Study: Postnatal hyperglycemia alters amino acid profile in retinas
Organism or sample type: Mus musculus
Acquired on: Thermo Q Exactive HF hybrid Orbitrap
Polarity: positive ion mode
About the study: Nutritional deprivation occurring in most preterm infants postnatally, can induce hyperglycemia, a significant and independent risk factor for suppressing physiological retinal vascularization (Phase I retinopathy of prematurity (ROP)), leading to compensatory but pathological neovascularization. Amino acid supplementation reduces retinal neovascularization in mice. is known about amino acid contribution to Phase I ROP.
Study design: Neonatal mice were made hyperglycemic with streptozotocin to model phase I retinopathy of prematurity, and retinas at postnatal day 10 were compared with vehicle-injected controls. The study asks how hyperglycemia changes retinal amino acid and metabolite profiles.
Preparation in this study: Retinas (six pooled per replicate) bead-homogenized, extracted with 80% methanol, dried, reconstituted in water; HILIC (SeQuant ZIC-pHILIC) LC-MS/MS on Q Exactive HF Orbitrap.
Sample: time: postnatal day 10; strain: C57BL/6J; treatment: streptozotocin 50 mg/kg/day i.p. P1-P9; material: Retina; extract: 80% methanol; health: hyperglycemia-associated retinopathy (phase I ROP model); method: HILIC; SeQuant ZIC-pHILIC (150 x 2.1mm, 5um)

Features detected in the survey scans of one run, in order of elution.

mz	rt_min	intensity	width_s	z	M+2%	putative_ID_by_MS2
138.0525	9.27	5.1e5	12	-	-
116.0934	9.29	5.3e6	15	1	-
241.1543	9.29	4.2e6	17	1	-	C12H21N2O3+
122.0606	9.29	4.8e5	15	-	-
327.1581	9.32	5.8e5	24	-	-
122.1092	9.32	5.7e5	12	-	-
189.1231	9.38	8.4e5	15	1	-
170.0922	9.44	4.1e6	13	1	-
231.1700	9.44	1.2e6	13	1	-
182.0810	9.46	1.2e8	16	1	1
165.0544	9.46	1.5e7	14	1	-
136.0756	9.46	1.4e7	14	1	-	C8H10NO+
123.0442	9.46	4.5e6	14	1	-
119.0493	9.46	2.3e6	14	1	-
204.0629	9.46	1.2e6	17	1	-	C9H11NNaO3+
226.0447	9.46	9.7e5	21	1	-
95.0497	9.46	7.8e5	13	1	-
118.0653	9.46	5.8e5	14	1	-
363.1546	9.46	5.3e5	13	1	-
191.1048	9.46	5.0e5	16	-	-
192.1081	9.48	1.0e7	16	-	-
147.0440	9.48	2.0e6	13	1	-
91.0548	9.48	1.4e6	13	1	-
198.0887	9.48	1.0e6	28	1	-
174.0847	9.48	7.3e5	16	-	-
145.0995	9.48	6.9e5	9	-	-
182.1246	9.51	8.7e5	16	-	-
229.1544	9.55	3.1e6	14	1	-	C11H21N2O3+
137.0458	9.55	5.7e5	5	-	-
146.0811	9.57	8.7e6	12	1	-
173.0920	9.57	3.3e6	11	1	-
162.1490	9.57	2.0e6	5	-	-
134.0812	9.57	1.7e6	13	1	-
234.0767	9.57	1.6e6	38	-	-
244.1289	9.57	9.2e5	13	1	-
230.0632	9.60	7.3e5	14	1	-
282.1193	9.67	2.4e6	24	1	-
233.0629	9.69	6.3e5	17	-	-
162.2250	9.69	5.3e5	10	-	-
162.1874	9.69	5.2e5	15	-	-
163.1097	9.72	1.5e6	16	1	22
103.0395	9.72	7.2e5	14	-	-
160.0965	9.72	4.8e5	15	-	-
162.1121	9.74	6.6e8	17	1	1	C7H16NO3+
146.0853	9.74	5.5e5	14	-	-
160.1333	9.76	5.1e7	15	1	1
102.0918	9.76	9.5e5	17	-	-
146.1175	9.79	6.0e7	14	1	-	C7H16NO2+
247.0574	9.81	9.9e5	11	1	-
269.0393	9.81	4.8e5	12	-	-
259.0922	9.88	2.1e6	12	1	-
146.9803	9.90	8.2e5	22	-	-
203.1023	9.90	6.8e5	15	-	-
385.1284	9.92	5.2e6	14	1	3	S-adenosylhomocysteine, C14H20N6O5S [M+H]+
203.0524	9.92	1.9e6	18	1	-
166.0532	9.97	9.2e5	12	1	-
322.1065	9.97	4.9e5	13	1	5
172.0670	9.97	4.7e5	15	-	-
219.0974	10.01	8.5e5	12	1	-
137.0458	10.12	9.5e5	8	1	-
406.1319	10.17	7.1e5	23	1	2
384.1498	10.19	5.7e5	10	1	-
118.0865	10.22	7.3e6	15	1	-
100.0762	10.22	9.3e5	13	1	-
274.0918	10.22	7.4e5	9	1	-
230.1134	10.22	4.9e5	13	1	-
132.0656	10.24	8.3e5	13	1	-
159.0513	10.24	6.4e5	13	1	-
148.0604	10.29	2.1e6	12	1	-
183.0863	10.29	6.9e5	11	1	-
102.0555	10.29	6.5e5	12	1	-
290.1344	10.29	5.2e5	16	-	-
310.1130	10.35	6.1e5	15	1	18
205.0681	10.37	4.3e6	16	1	1
176.1280	10.37	5.5e5	12	1	-
91.0589	10.37	5.0e5	12	1	-
90.0556	10.40	1.5e7	15	1	-
104.0710	10.51	3.2e7	15	1	-
105.0743	10.51	1.5e6	15	1	-
86.0607	10.51	1.4e6	15	1	-
174.0872	10.56	1.8e7	17	1	-
146.9802	10.56	9.1e5	17	-	-
241.1292	10.56	7.8e5	18	1	-
114.0553	10.56	7.8e5	15	1	-
213.0981	10.56	5.7e5	50	1	-
191.1024	10.61	3.2e6	12	1	-
260.1714	10.61	7.6e5	16	1	-
113.1077	10.61	6.3e5	16	-	-
263.0734	10.63	2.6e6	16	1	1
144.9821	10.65	2.1e6	20	1	-
132.0490	10.65	1.5e6	4	-	-
229.1181	10.65	8.0e5	64	1	-
348.0700	10.70	6.3e6	13	1	1
132.1029	10.70	2.3e6	12	-	-
231.1449	10.70	1.1e6	14	1	-
370.0520	10.70	6.2e5	13	1	-
133.0737	10.72	5.7e6	6	-	-
102.0554	10.72	2.3e6	10	-	-
132.0508	10.72	1.9e6	13	-	-
125.0761	10.72	1.8e6	13	-	-
